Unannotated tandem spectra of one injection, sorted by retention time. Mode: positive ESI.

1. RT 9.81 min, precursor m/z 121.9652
121.965 : 1.00 / 80.941 : 0.05 / 80.047 : 0.05

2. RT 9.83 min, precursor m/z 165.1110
165.112 : 0.82 / 149.054 : 0.06 / 148.089 : 0.08 / 137.083 : 0.06 / 126.024 : 0.03 / 125.086 : 0.07 / 125.069 : 0.06 / 124.085 : 1.00 / 123.087 : 0.06 / 121.088 : 0.05 / 95.056 : 0.06

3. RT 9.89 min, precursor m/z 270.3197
254.248 : 0.93 / 231.122 : 1.00 / 230.133 : 0.73 / 200.122 : 0.83 / 172.061 : 0.80 / 156.008 : 0.63

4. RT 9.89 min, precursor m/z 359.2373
359.239 : 1.00 / 357.260 : 0.14 / 357.231 : 0.06 / 357.192 : 0.05 / 343.184 : 0.04 / 340.365 : 0.07 / 330.158 : 0.05 / 329.922 : 0.05 / 252.142 : 0.04 / 162.990 : 0.07 / 111.115 : 0.07

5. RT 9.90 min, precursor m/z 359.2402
359.242 : 1.00 / 357.259 : 0.18 / 357.201 : 0.08 / 357.150 : 0.07 / 356.253 : 0.05 / 340.361 : 0.04 / 316.845 : 0.04 / 298.923 : 0.04 / 291.993 : 0.04 / 290.679 : 0.03 / 288.942 : 0.05 / 233.029 : 0.03 / 226.947 : 0.05 / 190.902 : 0.16

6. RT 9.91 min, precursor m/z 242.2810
242.283 : 1.00 / 213.120 : 0.02 / 196.121 : 0.02 / 174.008 : 0.03 / 172.985 : 0.02 / 159.094 : 0.01 / 85.100 : 0.10

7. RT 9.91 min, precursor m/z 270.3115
270.313 : 1.00 / 254.251 : 0.04 / 253.141 : 0.06 / 230.137 : 0.05 / 229.167 : 0.04 / 213.092 : 0.06 / 203.115 : 0.04 / 203.051 : 0.05 / 194.842 : 0.03 / 194.014 : 0.05 / 190.892 : 0.05 / 184.051 : 0.07 / 169.105 : 0.06 / 139.116 : 0.05 / 90.974 : 0.05 / 85.102 : 0.05

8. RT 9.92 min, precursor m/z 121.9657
121.965 : 1.00 / 105.044 : 0.02 / 98.946 : 0.02

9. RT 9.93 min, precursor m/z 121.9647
121.965 : 1.00 / 103.958 : 0.04 / 98.948 : 0.07

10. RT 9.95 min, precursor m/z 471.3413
469.416 : 0.30 / 469.376 : 0.25 / 469.313 : 0.64 / 469.241 : 0.24 / 469.207 : 0.40 / 468.422 : 0.51 / 468.325 : 0.28 / 455.489 : 0.30 / 453.454 : 0.47 / 452.444 : 1.00 / 434.422 : 0.26 / 426.281 : 0.32 / 420.960 : 0.26 / 410.130 : 0.30 / 356.810 : 0.28 / 353.018 : 0.26 / 312.814 : 0.32 / 304.984 : 0.48 / 277.179 : 0.40 / 236.999 : 0.30 / 233.022 : 0.23 / 232.899 : 0.40 / 226.954 : 0.64 / 217.082 : 0.27 / 191.055 : 0.25 / 181.055 : 0.34 / 158.965 : 0.36 / 95.088 : 0.35

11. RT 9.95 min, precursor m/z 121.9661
122.096 : 0.14 / 122.003 : 0.05 / 121.965 : 1.00 / 121.067 : 0.05 / 121.037 : 0.10

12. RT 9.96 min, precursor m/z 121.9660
121.966 : 1.00 / 107.061 : 0.07 / 106.066 : 0.05 / 80.938 : 0.04

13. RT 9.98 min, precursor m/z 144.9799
144.981 : 0.30 / 131.961 : 0.11 / 123.964 : 0.03 / 121.965 : 1.00

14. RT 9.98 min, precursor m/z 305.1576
305.155 : 1.00 / 303.245 : 0.03 / 303.141 : 0.07 / 240.004 : 0.07 / 212.240 : 0.04 / 191.009 : 0.03 / 190.024 : 0.09 / 169.002 : 0.04 / 168.032 : 0.03 / 162.995 : 0.04 / 138.906 : 0.04 / 119.047 : 0.05 / 106.088 : 0.05 / 91.053 : 0.06 / 90.974 : 0.04

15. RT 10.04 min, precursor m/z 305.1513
303.141 : 0.98 / 292.691 : 0.28 / 289.123 : 0.31 / 288.236 : 0.31 / 264.990 : 0.43 / 262.233 : 0.41 / 243.093 : 0.59 / 213.243 : 0.53 / 212.233 : 1.00 / 190.027 : 0.31 / 177.013 : 0.31 / 170.029 : 0.88 / 91.057 : 0.31 / 80.944 : 0.57

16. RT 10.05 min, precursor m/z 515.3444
513.387 : 0.48 / 513.333 : 0.91 / 512.946 : 0.52 / 479.329 : 0.89 / 470.988 : 0.57 / 469.725 : 0.75 / 469.341 : 0.77 / 445.989 : 0.75 / 435.232 : 0.66 / 434.445 : 0.68 / 393.296 : 0.45 / 368.994 : 0.43 / 348.079 : 0.77 / 345.244 : 0.48 / 328.246 : 0.43 / 312.037 : 0.50 / 297.977 : 0.48 / 281.103 : 0.50 / 280.020 : 0.48 / 273.258 : 0.43 / 254.060 : 0.45 / 233.027 : 0.48 / 218.910 : 0.55 / 216.917 : 0.52 / 215.135 : 0.52 / 174.996 : 0.43 / 128.082 : 0.43 / 101.071 : 1.00

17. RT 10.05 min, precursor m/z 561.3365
559.516 : 0.65 / 559.375 : 1.00 / 559.312 : 0.23 / 559.214 : 0.08 / 532.440 : 0.08 / 516.321 : 0.12 / 515.319 : 0.24 / 514.839 : 0.07 / 491.302 : 0.07 / 480.306 : 0.10 / 472.853 : 0.07 / 469.316 : 0.09 / 432.978 : 0.09 / 395.999 : 0.09 / 389.999 : 0.13 / 360.336 : 0.12 / 354.967 : 0.13 / 327.870 : 0.09 / 327.328 : 0.10 / 317.198 : 0.08 / 317.096 : 0.08 / 310.311 : 0.07 / 285.242 : 0.07 / 282.279 : 0.13 / 230.038 : 0.07 / 226.949 : 0.19 / 226.921 : 0.08 / 90.974 : 0.22

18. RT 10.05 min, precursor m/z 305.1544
305.157 : 1.00 / 303.143 : 0.09 / 288.159 : 0.05 / 250.183 : 0.06 / 237.040 : 0.04 / 236.991 : 0.07 / 213.237 : 0.09 / 212.238 : 0.04 / 178.009 : 0.04 / 176.029 : 0.05 / 170.033 : 0.10 / 168.028 : 0.05 / 157.086 : 0.06 / 151.008 : 0.04 / 147.009 : 0.05 / 124.088 : 0.05 / 104.013 : 0.08 / 101.071 : 0.06 / 89.079 : 0.04 / 87.976 : 0.10

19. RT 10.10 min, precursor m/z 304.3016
304.302 : 1.00 / 302.298 : 0.18 / 289.125 : 0.18 / 264.162 : 0.22 / 234.030 : 0.18 / 216.093 : 0.24 / 212.237 : 0.56 / 190.027 : 0.21 / 147.014 : 0.15 / 113.060 : 0.26 / 104.009 : 0.21 / 101.067 : 0.17 / 91.051 : 0.26

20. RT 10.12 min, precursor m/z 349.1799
349.183 : 1.00 / 347.164 : 0.05 / 310.089 : 0.04 / 305.984 : 0.04 / 260.072 : 0.08 / 230.968 : 0.06 / 223.101 : 0.10 / 211.041 : 0.06 / 175.152 : 0.08 / 149.008 : 0.05 / 147.019 : 0.09 / 124.083 : 0.07 / 80.949 : 0.06

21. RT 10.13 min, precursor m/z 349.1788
347.334 : 0.43 / 347.173 : 1.00 / 346.746 : 0.39 / 283.188 : 0.47 / 282.981 : 0.73 / 270.948 : 0.31 / 268.064 : 0.43 / 255.057 : 0.37 / 213.090 : 0.43 / 163.095 : 0.55 / 151.091 : 0.69

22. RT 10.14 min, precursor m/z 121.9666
121.965 : 1.00 / 103.953 : 0.02

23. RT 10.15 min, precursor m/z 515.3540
515.353 : 1.00 / 513.512 : 0.07 / 513.338 : 0.08 / 513.235 : 0.04 / 495.274 : 0.04 / 494.542 : 0.05 / 486.259 : 0.08 / 476.969 : 0.05 / 469.852 : 0.05 / 469.320 : 0.12 / 467.199 : 0.04 / 417.738 : 0.09 / 359.089 : 0.05 / 349.984 : 0.10 / 311.004 : 0.05 / 309.027 : 0.04 / 307.816 : 0.06 / 298.899 : 0.06 / 254.989 : 0.05 / 247.053 : 0.06 / 226.953 : 0.05 / 222.929 : 0.05 / 220.950 : 0.08 / 206.896 : 0.05 / 205.098 : 0.06 / 190.119 : 0.07 / 104.013 : 0.11 / 101.070 : 0.05

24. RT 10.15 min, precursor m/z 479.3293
477.422 : 0.46 / 477.351 : 0.49 / 477.316 : 0.54 / 477.229 : 0.39 / 419.233 : 0.76 / 408.992 : 0.66 / 342.768 : 0.39 / 319.185 : 0.41 / 319.149 : 0.46 / 312.936 : 0.73 / 311.132 : 0.44 / 276.065 : 0.56 / 252.928 : 0.61 / 246.123 : 0.41 / 242.928 : 0.54 / 213.014 : 1.00 / 130.970 : 0.88 / 98.975 : 0.68 / 80.948 : 0.73

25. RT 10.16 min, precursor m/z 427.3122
425.406 : 0.22 / 380.432 : 0.26 / 359.244 : 0.32 / 356.936 : 0.39 / 305.135 : 0.43 / 287.158 : 0.41 / 284.017 : 0.26 / 258.118 : 0.26 / 257.184 : 0.30 / 226.956 : 0.42 / 190.901 : 0.24 / 166.061 : 0.30 / 158.962 : 0.34 / 150.053 : 0.30 / 148.930 : 0.27 / 90.976 : 1.00 / 80.945 : 0.31

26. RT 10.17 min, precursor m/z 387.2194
385.294 : 0.65 / 385.263 : 1.00 / 385.243 : 0.84 / 384.969 : 0.17 / 360.136 : 0.34 / 341.200 : 0.29 / 328.998 : 0.22 / 318.990 : 0.38 / 318.066 : 0.29 / 312.339 : 0.22 / 261.163 : 0.22 / 241.101 : 0.22 / 221.106 : 0.20 / 191.020 : 0.17 / 170.034 : 0.20 / 80.950 : 0.39

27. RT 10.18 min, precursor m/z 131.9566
131.960 : 0.07 / 123.963 : 0.05 / 121.965 : 1.00 / 114.028 : 0.08 / 86.096 : 0.45

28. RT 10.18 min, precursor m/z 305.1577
305.157 : 1.00 / 303.141 : 0.14 / 303.110 : 0.02 / 282.103 : 0.02 / 265.155 : 0.02 / 263.111 : 0.02 / 229.995 : 0.02 / 223.097 : 0.03 / 218.916 : 0.03 / 212.244 : 0.02 / 190.018 : 0.07 / 170.027 : 0.04 / 136.112 : 0.03 / 104.999 : 0.03 / 104.005 : 0.04 / 91.052 : 0.07

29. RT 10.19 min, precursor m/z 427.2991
427.304 : 1.00 / 425.448 : 0.08 / 425.391 : 0.04 / 425.361 : 0.04 / 425.295 : 0.07 / 409.261 : 0.05 / 388.216 : 0.07 / 368.174 : 0.05 / 359.222 : 0.05 / 358.974 : 0.06 / 296.349 : 0.08 / 292.065 : 0.06 / 256.886 : 0.05 / 227.214 : 0.04 / 226.950 : 0.07 / 225.094 : 0.10 / 215.085 : 0.08 / 190.969 : 0.04 / 168.040 : 0.09 / 158.968 : 0.08 / 90.980 : 0.08

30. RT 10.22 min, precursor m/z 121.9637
121.966 : 1.00 / 108.947 : 0.05

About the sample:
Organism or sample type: Homo sapiens
Acquired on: maXis
Preparation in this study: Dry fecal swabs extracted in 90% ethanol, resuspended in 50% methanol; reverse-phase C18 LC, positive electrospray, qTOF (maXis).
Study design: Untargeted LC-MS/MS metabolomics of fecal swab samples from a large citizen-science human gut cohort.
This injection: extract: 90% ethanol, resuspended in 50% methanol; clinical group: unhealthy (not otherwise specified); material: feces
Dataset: AmericanGut3K dataset
Tags: Fecal
